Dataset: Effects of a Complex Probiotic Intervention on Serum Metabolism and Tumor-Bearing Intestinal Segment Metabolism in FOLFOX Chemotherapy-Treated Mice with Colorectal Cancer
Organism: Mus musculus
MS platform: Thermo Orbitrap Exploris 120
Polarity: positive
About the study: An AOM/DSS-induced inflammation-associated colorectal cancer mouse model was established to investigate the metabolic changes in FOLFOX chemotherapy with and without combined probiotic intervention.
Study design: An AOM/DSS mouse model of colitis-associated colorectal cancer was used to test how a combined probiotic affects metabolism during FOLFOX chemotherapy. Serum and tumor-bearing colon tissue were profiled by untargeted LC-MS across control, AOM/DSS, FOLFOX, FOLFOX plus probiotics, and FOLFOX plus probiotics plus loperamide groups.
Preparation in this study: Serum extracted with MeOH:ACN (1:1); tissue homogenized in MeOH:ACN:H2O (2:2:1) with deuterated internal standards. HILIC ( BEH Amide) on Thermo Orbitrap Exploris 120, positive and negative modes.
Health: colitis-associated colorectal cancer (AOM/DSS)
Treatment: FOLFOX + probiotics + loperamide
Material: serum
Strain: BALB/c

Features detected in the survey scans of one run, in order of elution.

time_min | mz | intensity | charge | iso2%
3.61 | 74.006 | 1.8e5 | - | -
3.61 | 184.073 | 1.4e5 | - | -
3.61 | 281.048 | 1.0e5 | - | -
3.61 | 200.103 | 8.8e4 | - | -
3.61 | 205.086 | 8.5e4 | - | -
3.62 | 112.087 | 3.1e6 | 1 | -
3.62 | 104.071 | 1.3e6 | - | -
3.62 | 87.044 | 4.2e5 | - | -
3.62 | 86.060 | 3.8e5 | - | -
3.62 | 95.060 | 3.5e5 | - | -
3.62 | 330.191 | 2.4e5 | - | -
3.62 | 109.102 | 1.8e5 | - | -
3.62 | 76.039 | 1.5e5 | - | -
3.62 | 159.113 | 1.3e5 | - | -
3.62 | 157.061 | 7.8e4 | - | -
3.64 | 93.082 | 2.7e6 | 1 | -
3.64 | 92.098 | 2.2e6 | - | -
3.64 | 276.155 | 8.4e5 | - | -
3.64 | 203.114 | 6.4e5 | - | -
3.64 | 189.160 | 1.9e5 | - | -
3.64 | 73.059 | 1.2e5 | - | -
3.64 | 197.140 | 1.1e5 | - | -
3.64 | 202.071 | 1.1e5 | - | -
3.64 | 173.071 | 9.7e4 | - | -
3.64 | 214.112 | 8.8e4 | - | -
3.64 | 209.128 | 8.2e4 | - | -
3.65 | 84.044 | 1.6e6 | - | -
3.65 | 283.083 | 1.5e6 | - | -
3.65 | 281.149 | 8.7e5 | - | -
3.65 | 174.087 | 7.5e5 | 1 | -
3.65 | 244.075 | 7.3e5 | - | -
3.65 | 231.170 | 6.8e5 | - | -
3.65 | 74.060 | 4.8e5 | - | -
3.65 | 261.101 | 4.0e5 | - | -
3.65 | 216.134 | 3.8e5 | - | -
3.65 | 189.123 | 3.3e5 | - | -
3.65 | 184.133 | 3.3e5 | - | -
3.65 | 165.051 | 1.5e5 | - | -
3.65 | 217.154 | 1.4e5 | - | -
3.65 | 147.067 | 1.4e5 | - | -
3.65 | 243.170 | 1.1e5 | - | -
3.65 | 294.050 | 1.0e5 | - | -
3.65 | 288.228 | 9.0e4 | - | -
3.65 | 100.112 | 8.0e4 | - | -
3.65 | 365.105 | 7.7e4 | - | -
3.66 | 120.066 | 2.1e6 | 1 | -
3.66 | 318.191 | 1.5e6 | 1 | -
3.66 | 166.053 | 1.2e6 | 1 | 5
3.66 | 220.106 | 4.0e5 | - | -
3.66 | 299.057 | 2.8e5 | - | -
3.66 | 132.113 | 2.8e5 | - | -
3.66 | 146.980 | 2.4e5 | - | -
3.66 | 115.087 | 1.9e5 | - | -
3.66 | 174.112 | 1.2e5 | - | -
3.66 | 131.081 | 1.2e5 | - | -
3.66 | 141.077 | 1.1e5 | - | -
3.66 | 150.058 | 9.4e4 | - | -
3.66 | 165.066 | 8.4e4 | - | -
3.66 | 379.008 | 8.3e4 | - | -
3.66 | 246.108 | 8.0e4 | - | -
3.66 | 155.045 | 7.9e4 | - | -
3.66 | 92.037 | 7.7e4 | - | -
3.66 | 273.043 | 7.4e4 | - | -
3.66 | 210.017 | 7.3e4 | - | -
3.66 | 227.139 | 7.2e4 | - | -
3.66 | 204.009 | 6.9e4 | - | -
3.68 | 74.096 | 7.4e5 | - | -
3.68 | 188.035 | 3.9e5 | - | -
3.68 | 171.113 | 2.6e5 | - | -
3.68 | 257.161 | 2.2e5 | - | -
3.68 | 213.066 | 2.0e5 | - | -
3.68 | 126.055 | 1.7e5 | - | -
3.68 | 140.118 | 1.2e5 | - | -
3.68 | 276.196 | 1.1e5 | - | -
3.68 | 318.986 | 1.0e5 | - | -
3.68 | 139.062 | 8.8e4 | - | -
3.68 | 298.000 | 8.1e4 | - | -
3.68 | 195.123 | 7.7e4 | - | -
3.68 | 290.269 | 7.6e4 | - | -
3.68 | 163.050 | 6.8e4 | - | -
3.69 | 297.144 | 9.1e5 | - | -
3.69 | 262.128 | 4.7e5 | - | -
3.69 | 253.015 | 2.0e5 | - | -
3.69 | 192.098 | 1.6e5 | - | -
3.69 | 187.108 | 1.5e5 | - | -
3.69 | 106.086 | 1.4e5 | - | -
3.69 | 205.118 | 1.4e5 | - | -
3.69 | 213.022 | 1.3e5 | - | -
3.69 | 227.100 | 1.3e5 | - | -
3.69 | 129.102 | 1.1e5 | - | -
3.69 | 186.149 | 1.0e5 | - | -
3.69 | 125.071 | 9.4e4 | - | -
3.69 | 266.173 | 8.7e4 | - | -
3.69 | 289.125 | 8.6e4 | - | -
3.69 | 295.025 | 8.6e4 | - | -
3.70 | 175.119 | 2.7e6 | 1 | -
3.70 | 84.044 | 2.0e6 | 1 | -
3.70 | 176.128 | 1.5e6 | - | -
3.70 | 191.040 | 1.2e6 | 1 | -
3.70 | 185.032 | 6.6e5 | - | -
3.70 | 128.071 | 5.3e5 | - | -
3.70 | 101.071 | 5.1e5 | - | -
3.70 | 182.081 | 5.1e5 | - | -
3.70 | 156.077 | 5.1e5 | - | -
3.70 | 151.048 | 3.7e5 | - | -
3.70 | 359.124 | 3.6e5 | - | -
3.70 | 174.149 | 3.5e5 | - | -
3.70 | 152.032 | 3.2e5 | - | -
3.70 | 359.092 | 2.4e5 | - | -
3.70 | 122.081 | 2.0e5 | - | -
3.70 | 148.074 | 1.9e5 | - | -
3.70 | 133.097 | 1.6e5 | - | -
3.70 | 113.082 | 1.6e5 | - | -
3.70 | 430.161 | 1.5e5 | - | -
3.70 | 134.081 | 1.4e5 | - | -
3.70 | 229.118 | 1.3e5 | - | -
3.70 | 172.133 | 1.2e5 | - | -
3.70 | 228.196 | 1.2e5 | - | -
3.70 | 375.098 | 1.1e5 | - | -
3.70 | 288.087 | 1.0e5 | - | -
3.70 | 91.050 | 1.0e5 | - | -
3.70 | 203.139 | 9.9e4 | - | -
3.70 | 137.107 | 8.6e4 | - | -
3.70 | 96.056 | 7.8e4 | - | -
3.70 | 207.014 | 7.7e4 | - | -
3.70 | 188.128 | 7.5e4 | - | -
3.70 | 527.143 | 7.1e4 | - | -
3.71 | 214.107 | 2.8e5 | - | -
3.71 | 272.126 | 1.3e5 | - | -
3.71 | 188.103 | 7.4e4 | - | -
3.71 | 310.176 | 6.9e4 | - | -
3.73 | 132.102 | 2.9e6 | 1 | -
3.73 | 448.143 | 2.7e6 | 1 | -
3.73 | 118.086 | 2.6e6 | 1 | -
3.73 | 101.060 | 6.3e5 | - | -
3.73 | 360.201 | 4.6e5 | - | -
3.73 | 190.119 | 2.4e5 | - | -
3.73 | 247.128 | 2.0e5 | - | -
3.74 | 623.174 | 4.4e5 | - | -
3.74 | 492.668 | 4.2e5 | - | -
3.74 | 100.076 | 3.8e5 | - | -
3.74 | 421.132 | 2.4e5 | - | -
3.74 | 467.120 | 1.8e5 | - | -
3.74 | 172.097 | 1.7e5 | - | -
3.74 | 407.116 | 1.6e5 | - | -
3.74 | 570.458 | 1.6e5 | - | -
3.75 | 336.087 | 2.8e6 | 1 | -
3.75 | 125.000 | 2.4e6 | - | -
3.75 | 705.245 | 2.0e6 | 1 | -
3.75 | 579.683 | 1.3e6 | 2 | -
3.75 | 283.110 | 1.1e6 | - | -
3.75 | 261.605 | 1.1e6 | - | -
3.75 | 619.192 | 8.5e5 | - | -
3.75 | 240.099 | 8.5e5 | - | -
3.75 | 71.072 | 8.1e5 | - | -
3.75 | 124.997 | 6.9e5 | - | -
3.75 | 86.095 | 6.4e5 | - | -
3.75 | 86.097 | 5.7e5 | - | -
3.75 | 98.985 | 5.4e5 | - | -
3.75 | 446.159 | 4.9e5 | - | -
3.75 | 361.209 | 4.2e5 | - | -
3.75 | 98.982 | 3.9e5 | - | -
3.75 | 266.096 | 2.9e5 | - | -
3.75 | 161.130 | 2.8e5 | - | -
3.75 | 71.073 | 2.8e5 | - | -
3.75 | 408.643 | 2.5e5 | - | -
3.75 | 236.993 | 2.4e5 | - | -
3.75 | 198.974 | 2.0e5 | - | -
3.75 | 540.446 | 1.4e5 | - | -
3.76 | 483.186 | 3.2e6 | 1 | -
3.76 | 361.087 | 2.9e6 | - | -
3.76 | 501.197 | 2.1e6 | - | -
3.76 | 404.130 | 2.0e6 | 1 | -
3.76 | 521.181 | 1.9e6 | 2 | -
3.76 | 530.186 | 1.7e6 | - | -
3.76 | 384.065 | 1.7e6 | 1 | -
3.76 | 386.120 | 1.4e6 | 1 | -
3.76 | 539.154 | 1.1e6 | - | -
3.76 | 559.177 | 6.4e5 | - | -
3.76 | 426.112 | 6.0e5 | - | -
3.76 | 383.069 | 5.6e5 | - | -
3.76 | 403.134 | 5.4e5 | - | -
3.76 | 385.124 | 4.8e5 | - | -
3.76 | 166.063 | 2.9e5 | - | -
3.76 | 368.109 | 2.6e5 | - | -
3.76 | 244.095 | 2.6e5 | - | -
3.76 | 318.077 | 1.9e5 | - | -
3.76 | 686.204 | 1.9e5 | - | -
3.76 | 203.150 | 1.7e5 | - | -
3.77 | 189.123 | 2.2e6 | 1 | -
3.77 | 521.143 | 1.9e6 | - | -
3.77 | 622.173 | 1.8e6 | - | -
3.77 | 473.142 | 1.2e6 | - | -
3.77 | 730.244 | 1.1e6 | - | -
3.77 | 491.153 | 8.1e5 | - | -
3.77 | 280.108 | 6.8e5 | - | -
3.77 | 420.101 | 4.9e5 | - | -
3.77 | 440.061 | 4.6e5 | - | -
3.77 | 344.073 | 4.0e5 | - | -
3.77 | 225.100 | 3.1e5 | - | -
